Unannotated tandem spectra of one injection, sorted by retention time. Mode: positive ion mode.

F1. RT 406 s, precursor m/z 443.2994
masses: [145.1652,227.1286,228.1191,259.1426,292.2448,313.2942,338.2799,348.8491,364.1436,383.2157,384.2530,385.2469,399.2367,402.1612,407.2533,424.7007,425.3260,426.4304]
heights: [0.115,0.522,0.175,0.152,0.108,0.134,0.162,0.125,0.205,0.928,0.147,0.118,0.109,0.173,0.344,0.125,1.000,0.680]

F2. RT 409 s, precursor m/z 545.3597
masses: [184.1062,185.1389,402.3726,472.1655,485.2340,487.3252,526.9036,527.5674,528.3774]
heights: [0.109,0.048,0.072,0.072,1.000,0.045,0.052,0.252,0.218]

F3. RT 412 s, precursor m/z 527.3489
masses: [255.2989,256.1718,289.1997,327.2570,328.2897,359.3754,386.3882,413.3244,469.1734,483.3459,484.3332,495.3220,509.2461,510.3438,518.4183]
heights: [0.542,0.279,0.066,0.200,0.214,0.050,0.153,0.050,0.115,0.048,0.047,0.078,0.465,0.628,1.000]

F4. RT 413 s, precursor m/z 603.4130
masses: [163.0668,484.1806,492.4415,494.8189,502.5277,509.3933,526.5646,527.3632,540.0914,545.3198,570.5179,571.2510,585.3176,586.4005,594.3143]
heights: [0.043,0.319,0.042,0.046,0.135,0.050,0.061,0.185,0.059,0.167,0.078,0.259,1.000,0.144,0.245]

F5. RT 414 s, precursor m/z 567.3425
masses: [221.9789,448.3154,466.3512,535.3480,549.3360]
heights: [0.163,0.080,1.000,0.199,0.272]

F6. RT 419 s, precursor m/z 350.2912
masses: [115.0943,133.1049,135.0844,143.0893,171.1208,218.1578]
heights: [0.077,0.132,0.064,0.097,1.000,0.077]

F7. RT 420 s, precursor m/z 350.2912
masses: [143.0974,144.1308,171.0613,218.1017,332.2398,333.2313]
heights: [0.056,0.053,0.915,1.000,0.128,0.879]

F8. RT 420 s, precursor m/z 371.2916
masses: [129.0602,147.1044,159.1353,227.2358,241.1498,259.1133,265.1879,268.3201,283.1824,309.3359,325.3421,335.1164,339.2740,350.0836,353.3742,354.2852,355.0978,362.3630]
heights: [0.366,0.473,0.095,0.096,0.350,1.000,0.160,0.230,0.207,0.209,0.077,0.164,0.090,0.098,0.838,0.160,0.121,0.132]

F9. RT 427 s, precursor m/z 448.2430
masses: [245.2732,340.2256,343.3853,348.7296,359.2305,385.2537,390.2658,396.3972,399.8875,401.7830,410.2630,411.2381,417.8375,420.2716,429.7782,431.4481,432.4487,439.7867]
heights: [0.084,0.170,0.133,0.637,0.104,0.172,0.328,0.076,0.077,0.147,0.187,0.090,0.166,0.096,0.278,0.413,0.100,1.000]

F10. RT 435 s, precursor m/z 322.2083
masses: [105.0449,105.9996,107.0929,121.0094,122.0358,123.1055,197.0683,198.0794,199.0629,226.1006,227.1450,304.3396,305.1626]
heights: [0.443,0.519,0.084,0.241,0.283,0.095,0.282,0.823,1.000,0.050,0.066,0.289,0.813]

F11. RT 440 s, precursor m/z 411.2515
masses: [211.2263,265.1099,271.0845,290.2044,291.2644,293.2203,306.1302,325.2558,337.3257,351.3805,355.2353,365.2856,374.7105,375.3635,376.1011,382.3194,393.2036,394.2478]
heights: [0.187,0.174,0.409,0.439,0.297,0.179,0.775,0.167,0.165,0.165,0.300,0.296,0.144,0.434,0.152,0.228,1.000,0.461]

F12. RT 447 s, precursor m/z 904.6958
masses: [173.0457,231.1215,233.1248,289.1238,291.1830,347.0660,349.2936,405.0577,407.3123,425.2756,465.3705,483.2778,523.1927,541.5048,886.2988,887.5871]
heights: [0.051,0.369,0.103,0.172,0.082,0.146,0.100,0.101,0.069,0.052,0.073,0.082,0.053,0.050,0.190,1.000]

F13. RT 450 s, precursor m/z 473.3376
masses: [301.3237,332.3188]
heights: [0.070,1.000]

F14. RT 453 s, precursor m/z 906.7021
masses: [173.1377,231.1412,232.0955,233.2009,289.0391,290.1863,291.2097,292.2299,347.3205,348.2614,349.1616,350.3395,405.0941,407.2560,425.4171,887.9188,888.9988,889.7207]
heights: [0.068,0.275,0.117,0.176,0.122,0.127,0.143,0.081,0.080,0.066,0.088,0.064,0.057,0.091,0.061,0.308,0.654,1.000]

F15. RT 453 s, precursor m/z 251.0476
masses: [121.0105,132.1516,149.0836,153.1976,155.0588,163.1693,175.1580,177.2115,193.2286,195.0193,205.1794,209.0526,215.1799,223.1047,232.1512,233.2252,234.1726,236.2784]
heights: [0.048,0.043,0.164,0.156,0.092,0.084,0.118,0.061,0.183,0.097,0.083,0.304,0.216,0.047,0.103,1.000,0.080,0.088]

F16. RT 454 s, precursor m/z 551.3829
masses: [146.9823,346.3344,368.3163,492.3094,551.3832]
heights: [0.993,0.509,0.057,1.000,0.237]

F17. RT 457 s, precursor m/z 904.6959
masses: [173.0552,231.1317,233.1509,247.1845,289.2445,291.1343,347.1630,349.2313,405.3337,407.2425,425.4287,465.3766,523.4142,541.4285,599.4911,657.4397,886.8236,887.6413]
heights: [0.084,0.485,0.208,0.062,0.223,0.193,0.198,0.151,0.097,0.086,0.064,0.104,0.062,0.081,0.069,0.062,0.500,1.000]

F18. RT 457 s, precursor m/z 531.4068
masses: [104.1073,184.0741,185.0778,186.0785]
heights: [0.051,1.000,0.412,0.304]

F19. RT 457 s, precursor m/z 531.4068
masses: [184.0448,185.0492,186.0505,511.4230,512.4944,513.4212]
heights: [0.846,0.380,0.267,0.043,0.121,1.000]

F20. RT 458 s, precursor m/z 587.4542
masses: [162.1061,240.2565,346.4023,473.2035,481.0531,482.3211,483.4294,526.7645,528.3300,529.3999,531.3370,544.4231,551.4991,567.4377,568.4294,569.4106,570.5208,579.0698]
heights: [0.139,0.093,0.256,0.093,0.132,0.145,0.374,0.104,0.124,0.862,0.109,0.090,0.128,0.801,0.334,1.000,0.123,0.157]

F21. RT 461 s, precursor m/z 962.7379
masses: [231.0320,233.1791,289.1811,291.1422,347.0184,349.2995,367.2774,405.2980,407.2186,425.2943,463.3579,465.3915,483.4497,541.4158,581.3032,943.9349,945.0341,945.7142]
heights: [0.656,0.159,0.271,0.194,0.320,0.128,0.079,0.157,0.107,0.083,0.069,0.071,0.081,0.076,0.076,0.157,0.657,1.000]

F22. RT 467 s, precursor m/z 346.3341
masses: [81.0724,93.0934,95.0670,96.1160,101.0842,121.0900,135.0552,136.0764,137.1697,150.0443,153.1529,158.1590,172.1943,253.3018,254.2622,271.3224,272.3026,328.3297]
heights: [0.089,0.049,0.108,0.046,0.057,0.219,0.280,0.050,0.044,0.044,0.043,0.099,0.078,0.089,0.541,0.134,1.000,0.112]

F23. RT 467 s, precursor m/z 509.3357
masses: [120.9665,145.9983,164.0090,195.0041,346.3347,368.3166,466.2939,509.3366]
heights: [0.518,0.052,0.750,0.042,0.996,0.114,1.000,0.135]

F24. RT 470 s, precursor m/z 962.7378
masses: [231.1902,233.0969,247.2319,289.1081,291.2620,346.7181,347.3466,349.3382,367.2241,405.0615,407.2880,463.3567,465.2949,523.1282,541.3402,944.1168,945.0700,945.7428]
heights: [0.454,0.337,0.193,0.374,0.140,0.130,0.189,0.208,0.201,0.187,0.175,0.156,0.142,0.142,0.172,0.261,0.592,1.000]

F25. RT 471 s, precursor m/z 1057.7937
masses: [104.1074,184.0743,511.3913,529.4015]
heights: [0.471,0.672,0.131,1.000]

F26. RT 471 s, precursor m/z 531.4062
masses: [104.1073,105.1105,184.0740,185.0776,186.0784,513.3967,531.4071]
heights: [0.452,0.145,1.000,0.360,0.250,0.095,0.250]

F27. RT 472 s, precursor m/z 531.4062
masses: [184.0375,185.0278,186.0554,511.4942,512.4303,513.4268]
heights: [0.287,0.112,0.064,0.045,0.439,1.000]

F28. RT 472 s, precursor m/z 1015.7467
masses: [399.2068,417.3632,459.5165,529.2247,530.5789,582.0454,799.6738,898.6730,909.6053,911.3792,944.1448,962.8164,980.5985]
heights: [0.048,0.084,0.133,1.000,0.108,0.270,0.115,0.099,0.101,0.282,0.241,0.128,0.171]

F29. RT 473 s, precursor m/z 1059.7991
masses: [104.1073,105.1105,184.0740,185.0776,186.0784,511.3898,512.3936,513.3956,529.4011,530.4042,531.4070]
heights: [0.733,0.117,1.000,0.167,0.050,0.070,0.092,0.055,0.511,0.688,0.370]

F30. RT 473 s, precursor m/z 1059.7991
masses: [511.3872,512.3788,528.8055,529.4522,530.3876,531.3553,543.3988,544.3816,632.4498,633.4613,634.4549]
heights: [0.120,0.141,0.041,0.859,1.000,0.274,0.062,0.076,0.205,0.306,0.090]

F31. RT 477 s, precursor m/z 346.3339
masses: [81.0988,83.1178,93.1217,111.1088,115.1567,121.0898,123.0809,135.0374,136.1503,139.0689,149.1701,163.1856,172.1684,177.1810,254.3100,271.2617,272.3042,310.3426]
heights: [0.076,0.107,0.087,0.102,0.081,0.273,0.099,0.240,0.103,0.112,0.208,0.091,0.079,0.080,0.744,0.095,1.000,0.063]

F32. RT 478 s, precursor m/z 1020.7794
masses: [231.1568,233.0353,289.1937,291.1531,347.1728,349.2074,405.0454,407.2379,425.2005,462.7001,465.3243,483.3349,521.2767,523.2031,581.2944,599.3435,1002.3032,1003.5339]
heights: [0.552,0.284,0.308,0.192,0.373,0.186,0.079,0.100,0.112,0.056,0.138,0.197,0.089,0.127,0.079,0.102,0.289,1.000]

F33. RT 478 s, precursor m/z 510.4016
masses: [255.1923,451.3197,452.2986,493.3272]
heights: [0.211,0.142,0.581,1.000]

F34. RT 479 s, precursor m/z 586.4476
masses: [229.2263,283.2900,284.3120,313.3852,349.2422,362.3403,371.0794,372.3484,466.9019,471.4312,510.4488,528.4905,551.5341,568.5878,569.5638,573.5999,574.4205,577.5945]
heights: [0.234,1.000,0.244,0.117,0.109,0.121,0.103,0.132,0.209,0.090,0.106,0.844,0.140,0.336,0.361,0.102,0.092,0.230]

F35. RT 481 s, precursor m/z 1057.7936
masses: [104.1072,105.1105,184.0741,185.0780,511.3916,512.3935,529.4012,530.4044]
heights: [0.730,0.075,1.000,0.132,0.108,0.101,0.691,0.754]

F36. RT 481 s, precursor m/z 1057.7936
masses: [511.3135,512.3599,529.3907,530.3881,543.3361,544.4188,632.4271,633.4648]
heights: [0.156,0.135,1.000,0.877,0.063,0.058,0.197,0.240]

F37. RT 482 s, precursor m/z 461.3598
masses: [105.1439,116.0323,123.0377,149.0593,203.1525,257.1632,277.3228,325.3425,336.2812,339.2975,341.2713,361.2834,385.2053,399.2921,401.4015,415.0930,443.2797,454.5568]
heights: [0.239,0.120,0.100,0.579,0.213,0.693,0.175,0.241,0.203,0.686,0.128,0.306,0.128,0.183,0.149,0.153,1.000,0.112]

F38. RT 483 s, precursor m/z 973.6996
masses: [346.2932,469.3257,486.4081,487.3374]
heights: [0.151,0.209,0.058,1.000]

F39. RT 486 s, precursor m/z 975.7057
masses: [346.2953,347.3816,348.3124,469.2946,470.3331,471.3197,487.2776,488.3163,489.3022]
heights: [0.122,0.160,0.088,0.197,0.209,0.102,0.856,1.000,0.665]

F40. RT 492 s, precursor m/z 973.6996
masses: [346.2797,347.3405,469.3272,470.4160,486.7579,487.3635,488.3451]
heights: [0.109,0.114,0.175,0.159,0.066,0.961,1.000]

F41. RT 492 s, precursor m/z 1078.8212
masses: [231.0736,233.0850,289.1848,291.1243,347.2894,349.1640,405.0867,406.9908,425.3909,463.2261,465.2490,483.4481,521.4001,541.4082,581.4655,1059.8915,1060.8176,1061.7236]
heights: [0.886,0.256,0.686,0.345,0.528,0.291,0.402,0.579,0.158,0.165,0.394,0.215,0.243,0.155,0.173,0.176,0.440,1.000]

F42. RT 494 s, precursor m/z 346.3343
masses: [81.1130,97.1316,121.1329,125.1569,135.0861,149.1353,161.1709,163.1388,167.1981,187.2002,209.1102,212.2270,223.2126,237.2784,252.2496,254.2650,272.3051,328.3879]
heights: [0.277,0.223,0.399,0.090,0.365,0.239,0.121,0.142,0.096,0.100,0.084,0.102,0.108,0.106,0.281,0.468,1.000,0.389]

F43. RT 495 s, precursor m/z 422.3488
masses: [92.0981,125.0009,133.0871,148.8796,184.0467,184.0747,224.8325,255.2329,266.0539,312.9304]
heights: [0.041,0.118,0.046,0.047,0.042,0.140,0.051,1.000,0.051,0.051]

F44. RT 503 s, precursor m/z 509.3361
masses: [448.2141,466.2383,491.2658]
heights: [0.944,1.000,0.166]

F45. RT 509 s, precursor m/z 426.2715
masses: [106.0872,225.0944,226.0818,227.0639,301.1454,302.1407,303.1415,330.1958,331.1678]
heights: [0.074,0.158,0.330,0.192,0.167,0.905,1.000,0.047,0.102]

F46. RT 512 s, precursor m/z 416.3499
masses: [177.1240,291.2680,296.2880,297.3357,326.3096,330.1089,353.3304,356.0280,357.2899,358.3489,359.2544,371.3354,372.1068,374.4070,380.3052,381.2156,398.3443,399.2657]
heights: [0.107,1.000,0.155,0.117,0.074,0.089,0.064,0.319,0.070,0.356,0.098,0.073,0.066,0.073,0.452,0.355,0.652,0.139]

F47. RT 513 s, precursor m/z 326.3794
masses: [125.0980,132.8638,150.0964,172.0918,178.1985,183.1898,226.1688,268.0374,280.1569,284.1657,290.3418,296.3650,308.2567,309.1891,326.3770]
heights: [0.045,0.033,0.025,0.037,0.025,0.052,0.027,0.035,0.057,0.120,0.056,0.029,0.609,0.300,1.000]

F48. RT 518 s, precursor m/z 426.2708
masses: [105.0661,106.0158,225.1676,226.1181,227.1185,301.1488,302.1631,303.1479,330.1883,331.1970]
heights: [0.073,0.053,0.147,0.335,0.140,0.135,0.740,1.000,0.057,0.096]

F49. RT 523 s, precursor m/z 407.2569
masses: [108.9813,126.9617,165.0147,169.1019,183.0088,225.2348,281.2547,389.3600,392.2360]
heights: [0.153,0.618,1.000,0.105,0.285,0.100,0.120,0.057,0.050]

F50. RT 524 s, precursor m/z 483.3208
masses: [104.1310,125.1392,171.0459,226.9991,239.1249,257.2549,283.0507,284.0851,318.1375,328.3826,369.2467,376.2714,377.2740,422.2831,423.2023,424.8237,465.3343,466.3156]
heights: [0.067,0.060,0.262,1.000,0.067,0.074,0.197,0.163,0.092,0.063,0.073,0.196,0.129,0.306,0.134,0.128,0.317,0.383]

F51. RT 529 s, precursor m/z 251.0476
masses: [108.0846,117.0863,127.0683,133.0143,134.8784,151.1505,154.9611,159.1783,175.0658,191.2266,193.2136,195.1519,205.0169,209.0383,209.9907,215.1354,233.1533]
heights: [0.062,0.068,0.107,0.120,0.073,0.083,0.079,0.046,0.110,0.096,0.081,0.078,0.088,0.204,0.059,0.062,1.000]

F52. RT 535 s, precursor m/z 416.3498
masses: [230.0788,251.2128,283.3149,297.2640,304.3236,328.1551,330.2603,353.1009,356.2270,358.1014,359.0988,374.2994,375.0280,378.3541,380.1708,381.1065,398.3396,399.2904]
heights: [0.063,0.057,0.291,0.074,0.132,0.108,0.056,0.095,0.211,0.221,0.075,0.116,0.139,0.119,0.080,1.000,0.554,0.239]

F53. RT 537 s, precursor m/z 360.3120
masses: [132.9277,152.1461,159.1213,177.0531,192.8493,216.0636,233.0204,242.8836,281.2449,288.7690,310.3757,326.0803]
heights: [0.793,0.784,0.806,0.791,0.788,0.820,0.926,1.000,0.826,0.906,0.824,0.895]

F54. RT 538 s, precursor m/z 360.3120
masses: [268.2993,277.2509,283.2604,298.2726,300.0833,301.2746,304.1878,325.1196,342.2370,343.3887]
heights: [0.071,0.045,0.047,0.162,0.059,0.067,0.052,0.100,0.348,1.000]

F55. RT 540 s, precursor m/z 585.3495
masses: [243.2558,301.3712,313.2521,371.2495,372.2129,406.4047,417.7021,418.3228,418.9892,434.7641,495.3662,500.3736,527.3740,539.0522,542.2844,549.3459,567.4747,568.4556]
heights: [0.125,0.164,0.389,0.462,0.327,0.153,0.173,0.687,0.181,0.180,0.131,0.121,0.296,0.247,0.156,0.254,0.983,1.000]

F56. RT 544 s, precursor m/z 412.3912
masses: [213.0815,227.1940,258.8824,275.0447,282.0486,287.3331,291.2664,307.2495,318.1523,327.9695,338.2176,352.1232,353.1702,369.2178,370.3015,376.2147,394.2176,395.2492]
heights: [0.146,0.200,0.153,0.214,0.483,0.146,0.520,0.156,0.392,0.263,0.288,0.515,0.218,0.144,0.348,0.455,0.870,1.000]

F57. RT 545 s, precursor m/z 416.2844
masses: [99.0638,100.0699,355.7678,356.4171,357.3398,379.9912,381.1779,398.2416,399.2298]
heights: [0.133,0.074,0.052,0.129,0.100,0.120,1.000,0.105,0.147]

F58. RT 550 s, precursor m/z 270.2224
masses: [228.1569,260.0986,270.2234]
heights: [0.005,0.006,1.000]

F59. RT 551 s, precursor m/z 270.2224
masses: [82.0739,97.1330,111.0616,123.0722,129.0950,134.0004,155.9265,163.1705,173.9567,184.0187,212.0356,217.0870,225.2150,226.0861,227.9821,235.1080,252.2064,253.1801]
heights: [0.312,0.195,0.126,0.066,0.057,0.082,0.129,0.061,0.067,0.065,0.342,0.157,0.065,0.208,0.185,0.148,0.661,1.000]

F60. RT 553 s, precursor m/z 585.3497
masses: [239.2283,271.1791,303.0877,311.2329,371.2035,372.2273,450.1775,461.3810,491.1823,499.9529,525.2377,527.0545,543.2012,549.5410,557.2025,560.9086,567.3757,568.4930]
heights: [0.185,0.218,0.301,0.292,0.447,0.410,0.285,0.331,0.382,0.195,0.239,0.204,0.202,0.246,0.247,0.473,0.812,1.000]

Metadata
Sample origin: Homo sapiens
Mass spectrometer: LTQ Orbitrap Velos
Treatment: mock infection
Material: cells
Strain: HEK293T-ACE2
Title: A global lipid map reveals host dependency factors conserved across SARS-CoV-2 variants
